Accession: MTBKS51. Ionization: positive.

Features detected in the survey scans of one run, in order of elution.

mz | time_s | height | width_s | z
158.004 | 162 | 9.5e1 | 38 | -
282.977 | 164 | 1.1e2 | 4 | -
228.049 | 164 | 6.2e1 | 3 | 1
479.040 | 164 | 5.1e1 | 3 | -
128.955 | 164 | 5.3e1 | 5 | -
113.965 | 167 | 1.5e2 | 94 | -
238.091 | 169 | 1.1e2 | 3 | -
400.140 | 169 | 9.0e1 | 3 | -
174.970 | 169 | 4.4e1 | 3 | -
534.009 | 169 | 4.1e1 | 4 | -
314.001 | 169 | 3.8e1 | 3 | -
188.111 | 169 | 1.1e2 | 3 | -
225.073 | 169 | 4.4e1 | 3 | -
355.111 | 171 | 6.7e1 | 3 | -
158.002 | 172 | 1.1e2 | 9 | -
130.009 | 173 | 5.0e1 | 70 | -
102.014 | 173 | 4.6e1 | 32 | -
102.017 | 174 | 3.8e1 | 8 | -
192.142 | 174 | 1.2e2 | 3 | -
437.149 | 176 | 3.9e1 | 3 | -
434.008 | 178 | 1.1e2 | 2 | -
405.053 | 178 | 7.8e1 | 2 | -
244.972 | 178 | 5.3e1 | 2 | -
233.023 | 178 | 3.7e1 | 3 | -
284.991 | 179 | 8.2e1 | 3 | -
130.968 | 180 | 9.3e1 | 92 | -
111.020 | 182 | 4.4e1 | 37 | -
186.957 | 185 | 7.2e1 | 51 | -
128.952 | 185 | 6.6e1 | 47 | -
158.004 | 188 | 1.1e2 | 24 | -
102.013 | 197 | 4.2e1 | 12 | -
209.058 | 199 | 1.4e2 | 3 | -
950.016 | 199 | 1.1e2 | 3 | -
393.064 | 199 | 8.5e1 | 5 | -
401.090 | 199 | 7.5e1 | 4 | -
952.027 | 199 | 5.2e1 | 3 | -
839.117 | 199 | 3.9e1 | 2 | 1
239.048 | 200 | 1.0e2 | 4 | -
368.098 | 200 | 9.5e1 | 3 | -
131.070 | 200 | 7.8e1 | 3 | -
189.049 | 200 | 6.9e1 | 4 | -
1185.230 | 200 | 6.5e1 | 2 | -
946.199 | 200 | 6.4e1 | 2 | -
351.095 | 200 | 5.4e1 | 4 | -
174.037 | 200 | 4.8e1 | 3 | -
735.180 | 200 | 3.9e1 | 3 | -
190.052 | 200 | 3.6e1 | 4 | -
407.066 | 200 | 3.5e1 | 4 | -
162.039 | 200 | 3.5e1 | 4 | -
942.152 | 200 | 1.3e2 | 2 | -
623.161 | 200 | 8.9e1 | 3 | -
996.072 | 200 | 5.4e1 | 3 | -
185.122 | 200 | 5.0e1 | 3 | -
391.086 | 200 | 4.8e1 | 5 | -
916.108 | 200 | 3.9e1 | 2 | -
548.021 | 201 | 1.3e2 | 4 | 1
467.066 | 201 | 9.7e1 | 4 | -
367.089 | 201 | 5.6e1 | 4 | -
225.077 | 205 | 9.7e1 | 3 | -
208.066 | 205 | 3.7e1 | 5 | -
440.032 | 205 | 8.0e1 | 2 | -
125.024 | 205 | 4.4e1 | 3 | -
411.080 | 205 | 3.9e1 | 4 | -
369.110 | 208 | 1.0e2 | 3 | -
369.108 | 211 | 8.4e1 | 5 | -
457.102 | 211 | 4.1e1 | 9 | -
279.134 | 213 | 1.0e2 | 3 | -
757.187 | 213 | 8.2e1 | 3 | 1
141.960 | 215 | 9.3e1 | 26 | -
277.163 | 216 | 1.3e2 | 3 | -
186.956 | 217 | 6.7e1 | 5 | -
128.953 | 217 | 7.8e1 | 28 | -
113.965 | 219 | 1.4e2 | 90 | -
125.024 | 220 | 5.8e1 | 3 | -
422.131 | 224 | 9.2e1 | 3 | -
794.117 | 224 | 4.2e1 | 3 | -
673.111 | 229 | 1.5e2 | 3 | -
791.254 | 229 | 8.5e1 | 3 | -
797.194 | 229 | 8.1e1 | 3 | -
432.174 | 229 | 7.7e1 | 3 | -
233.083 | 229 | 6.6e1 | 3 | -
792.219 | 229 | 6.3e1 | 2 | -
174.969 | 229 | 5.8e1 | 3 | -
487.043 | 229 | 1.3e2 | 3 | -
409.104 | 229 | 1.3e2 | 3 | -
800.179 | 229 | 1.3e2 | 2 | -
369.111 | 229 | 7.9e1 | 5 | -
418.167 | 229 | 7.9e1 | 4 | -
141.959 | 229 | 7.5e1 | 3 | -
207.481 | 229 | 5.3e1 | 2 | -
675.106 | 229 | 5.0e1 | 2 | -
459.052 | 229 | 4.7e1 | 3 | -
175.041 | 230 | 1.1e2 | 4 | -
921.090 | 231 | 6.0e1 | 2 | -
487.209 | 231 | 4.6e1 | 3 | -
385.101 | 231 | 3.9e1 | 4 | -
381.103 | 231 | 3.5e1 | 5 | -
595.148 | 232 | 1.0e2 | 4 | 1
423.070 | 232 | 5.8e1 | 2 | -
403.107 | 232 | 4.6e1 | 5 | -
757.195 | 232 | 4.6e1 | 3 | 1
186.957 | 234 | 6.9e1 | 8 | -
405.150 | 237 | 8.2e1 | 4 | -
409.109 | 237 | 7.9e1 | 4 | -
224.068 | 237 | 6.8e1 | 3 | -
741.201 | 237 | 6.0e1 | 3 | -
432.183 | 237 | 5.4e1 | 4 | -
440.033 | 238 | 1.5e2 | 3 | -
425.075 | 238 | 1.1e2 | 4 | -
441.039 | 238 | 9.3e1 | 3 | -
418.162 | 238 | 6.2e1 | 4 | -
338.004 | 238 | 6.0e1 | 3 | -
700.260 | 238 | 3.8e1 | 3 | -
538.179 | 239 | 9.2e1 | 5 | -
530.205 | 239 | 7.1e1 | 4 | -
1257.313 | 239 | 7.0e1 | 3 | 1
149.097 | 240 | 3.8e1 | 3 | -
441.109 | 240 | 5.7e1 | 2 | -
191.033 | 240 | 5.0e1 | 3 | -
355.114 | 240 | 4.5e1 | 3 | -
189.129 | 240 | 4.3e1 | 4 | -
102.015 | 242 | 5.5e1 | 15 | -
379.088 | 243 | 8.6e1 | 4 | -
757.197 | 245 | 7.8e1 | 4 | -
186.958 | 246 | 6.7e1 | 14 | -
207.065 | 249 | 7.3e1 | 3 | -
354.113 | 249 | 6.3e1 | 3 | -
698.605 | 249 | 5.9e1 | 4 | 2
1181.260 | 249 | 5.4e1 | 3 | -
1375.299 | 249 | 3.7e1 | 4 | -
193.052 | 250 | 1.2e2 | 4 | -
326.060 | 250 | 6.6e1 | 3 | -
1374.316 | 252 | 3.5e1 | 3 | -
648.059 | 255 | 1.1e2 | 3 | -
617.138 | 255 | 4.6e1 | 4 | -
118.068 | 255 | 3.8e1 | 3 | -
144.046 | 255 | 3.5e1 | 3 | -
127.040 | 256 | 3.6e1 | 4 | -
340.152 | 256 | 6.2e1 | 4 | -
231.049 | 256 | 3.6e1 | 3 | -
1361.314 | 257 | 3.5e1 | 3 | -
625.157 | 259 | 1.0e2 | 3 | 1
575.164 | 261 | 1.4e2 | 3 | 1
741.204 | 261 | 6.4e1 | 5 | -
772.238 | 261 | 5.5e1 | 3 | -
158.004 | 262 | 1.1e2 | 90 | -
520.325 | 263 | 4.6e1 | 2 | -
443.291 | 264 | 1.0e2 | 2 | -
102.014 | 264 | 5.9e1 | 24 | -
154.992 | 264 | 4.2e1 | 11 | -
512.195 | 265 | 7.2e1 | 3 | -
455.025 | 266 | 9.3e1 | 2 | -
130.067 | 266 | 8.5e1 | 4 | -
535.986 | 266 | 8.1e1 | 3 | 1
118.033 | 266 | 7.7e1 | 3 | -
240.067 | 266 | 9.5e1 | 4 | 1
452.029 | 266 | 6.8e1 | 2 | -
421.008 | 266 | 6.5e1 | 2 | -
205.045 | 266 | 5.4e1 | 3 | -
534.987 | 266 | 4.2e1 | 4 | -
177.051 | 266 | 3.9e1 | 3 | -
800.315 | 267 | 8.7e1 | 3 | -
206.051 | 267 | 5.0e1 | 3 | -
815.314 | 267 | 4.8e1 | 2 | -
635.258 | 267 | 3.5e1 | 3 | -
291.095 | 270 | 4.8e1 | 3 | -
189.130 | 272 | 5.2e1 | 3 | -
165.129 | 273 | 8.1e1 | 3 | -
159.966 | 275 | 3.6e1 | 10 | -
632.063 | 276 | 1.3e2 | 3 | -
528.047 | 276 | 9.9e1 | 4 | 1
674.095 | 276 | 8.7e1 | 4 | -
1211.227 | 276 | 5.1e1 | 3 | -
601.143 | 276 | 3.5e1 | 4 | -
961.364 | 278 | 6.3e1 | 4 | -
977.344 | 278 | 4.1e1 | 3 | 1
962.355 | 278 | 3.6e1 | 3 | -
186.959 | 279 | 7.0e1 | 9 | -
154.990 | 279 | 4.0e1 | 10 | -
219.102 | 281 | 1.0e2 | 4 | 1
783.286 | 282 | 8.1e1 | 4 | -
102.014 | 282 | 5.2e1 | 9 | -
374.138 | 283 | 1.1e2 | 3 | -
512.194 | 283 | 4.6e1 | 5 | -
237.112 | 284 | 6.7e1 | 3 | -
186.957 | 285 | 8.5e1 | 9 | -
111.983 | 285 | 3.6e1 | 9 | -
128.953 | 285 | 7.2e1 | 52 | -
355.113 | 287 | 8.2e1 | 2 | 1
464.206 | 287 | 6.6e1 | 3 | -
442.126 | 287 | 5.7e1 | 5 | -
457.101 | 287 | 9.8e1 | 3 | -
450.189 | 287 | 9.5e1 | 4 | -
155.072 | 287 | 7.3e1 | 3 | -
257.102 | 287 | 4.8e1 | 2 | -
472.057 | 288 | 7.7e1 | 4 | -
110.019 | 288 | 3.6e1 | 60 | -
130.010 | 288 | 6.4e1 | 60 | -
154.987 | 290 | 5.2e1 | 11 | -
111.985 | 290 | 3.5e1 | 4 | -
